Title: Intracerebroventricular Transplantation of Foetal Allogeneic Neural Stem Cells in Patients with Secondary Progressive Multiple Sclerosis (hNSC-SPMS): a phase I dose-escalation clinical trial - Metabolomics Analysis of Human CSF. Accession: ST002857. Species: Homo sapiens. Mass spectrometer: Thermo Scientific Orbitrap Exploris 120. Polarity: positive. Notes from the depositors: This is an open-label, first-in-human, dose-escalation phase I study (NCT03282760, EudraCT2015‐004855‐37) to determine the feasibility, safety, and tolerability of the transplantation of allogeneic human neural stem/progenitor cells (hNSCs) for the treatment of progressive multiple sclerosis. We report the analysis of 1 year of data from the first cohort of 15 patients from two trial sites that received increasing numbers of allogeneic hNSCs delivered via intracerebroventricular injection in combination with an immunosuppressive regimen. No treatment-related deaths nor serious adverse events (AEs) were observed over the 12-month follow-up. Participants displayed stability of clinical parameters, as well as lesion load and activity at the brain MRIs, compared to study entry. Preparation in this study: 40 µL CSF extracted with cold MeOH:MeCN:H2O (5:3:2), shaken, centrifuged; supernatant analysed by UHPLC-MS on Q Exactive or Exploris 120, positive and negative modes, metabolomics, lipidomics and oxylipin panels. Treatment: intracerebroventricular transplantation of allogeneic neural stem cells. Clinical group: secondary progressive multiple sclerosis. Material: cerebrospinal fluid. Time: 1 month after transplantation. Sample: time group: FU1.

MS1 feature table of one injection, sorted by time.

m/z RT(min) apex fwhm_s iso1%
217.1046 3.67 1.2e5 3 -
249.0584 3.67 1.2e5 4 -
415.0367 3.67 9.5e4 4 -
761.2118 3.67 9.2e4 3 -
299.0794 3.67 8.8e4 3 -
225.0430 3.67 7.3e4 2 -
762.2364 3.67 7.3e4 9 -
407.0662 3.67 6.7e4 4 -
849.1758 3.68 3.1e5 4 49
382.0446 3.68 1.7e5 4 -
645.4552 3.68 1.5e5 2 -
110.5218 3.68 9.4e4 7 -
389.1119 3.68 4.4e5 4 23
725.1636 3.68 4.1e5 3 59
797.1617 3.68 3.7e5 5 66
356.0689 3.68 2.8e5 3 -
281.0511 3.68 2.0e5 4 -
505.1053 3.68 1.3e5 3 -
918.1631 3.68 1.2e5 4 69
75.0997 3.68 9.5e4 2 -
301.0586 3.68 9.3e4 5 -
299.0618 3.69 6.2e5 4 -
551.6324 3.69 3.5e5 6 -
808.2629 3.69 2.0e5 4 -
504.1079 3.69 1.8e5 3 -
522.1366 3.69 1.7e5 4 -
768.1629 3.69 1.3e5 2 -
373.0808 3.69 1.0e5 3 -
188.0921 3.69 9.3e4 3 -
67.0416 3.69 8.5e4 2 -
122.0966 3.69 7.6e4 2 -
153.1387 3.69 6.9e4 5 -
597.4770 3.70 5.4e4 1 -
601.4291 3.70 3.5e5 2 38
596.2238 3.70 1.6e5 1 -
805.2438 3.70 1.1e5 4 -
125.0711 3.70 1.1e5 4 -
552.6359 3.70 7.9e4 3 -
536.6135 3.70 7.1e4 3 -
165.1135 3.70 6.1e4 8 -
611.1844 3.70 5.7e4 3 -
551.1653 3.70 9.9e4 2 -
87.0918 3.71 3.0e5 1 -
101.0711 3.71 1.5e5 2 -
596.4736 3.71 1.3e5 2 -
88.0758 3.71 8.6e4 4 -
84.0809 3.71 5.5e4 2 -
237.0806 3.71 5.3e4 2 -
170.0964 3.71 9.7e4 19 -
770.6035 3.71 5.4e4 2 -
765.1932 3.71 5.2e4 3 -
557.4027 3.72 5.0e5 2 33
552.4474 3.72 1.5e5 2 45
913.1976 3.72 1.1e5 2 -
732.2245 3.72 1.0e5 2 48
778.5376 3.72 1.0e5 1 -
912.1980 3.72 1.0e5 3 -
760.2375 3.72 9.9e4 4 -
931.2018 3.72 8.6e4 3 -
80.0495 3.72 5.9e5 23 -
69.0446 3.72 1.6e5 7 -
597.1171 3.72 9.1e4 1 -
779.1353 3.72 7.4e4 1 -
114.0736 3.72 7.4e4 3 -
778.1381 3.73 6.8e4 1 -
727.1436 3.73 5.1e4 2 -
780.1921 3.73 8.6e5 2 -
808.2235 3.73 5.7e4 2 -
513.3764 3.74 5.4e5 2 28
745.1545 3.74 1.1e5 2 75
508.4210 3.74 9.1e4 2 -
100.1123 3.74 6.4e4 6 -
855.2070 3.74 5.2e4 4 -
932.2037 3.74 5.9e4 4 89
469.3502 3.75 3.5e5 2 35
110.5218 3.75 1.2e5 2 -
464.3948 3.75 9.2e4 2 -
927.2489 3.75 5.7e4 2 -
336.3262 3.75 2.3e5 3 23
389.1119 3.75 1.9e5 3 -
527.3921 3.75 5.8e4 2 -
595.2226 3.76 8.1e5 2 47
590.2672 3.76 2.2e5 2 42
118.5278 3.76 6.1e4 2 -
790.2482 3.77 1.7e5 4 -
816.0549 3.77 1.2e5 2 -
367.2456 3.77 9.3e4 2 -
840.5602 3.77 8.5e4 2 102
861.5457 3.77 8.3e4 2 112
782.0613 3.77 8.9e5 2 48
872.5395 3.77 6.5e5 2 55
807.0692 3.77 6.4e5 2 80
793.0535 3.77 6.3e5 2 144
874.5551 3.77 5.2e5 2 -
630.1925 3.77 4.4e5 8 -
819.5738 3.77 3.6e5 2 83
806.0610 3.77 3.3e5 2 -
818.5677 3.77 3.3e5 2 -
770.0626 3.77 3.0e5 2 110
856.5830 3.77 2.5e5 2 -
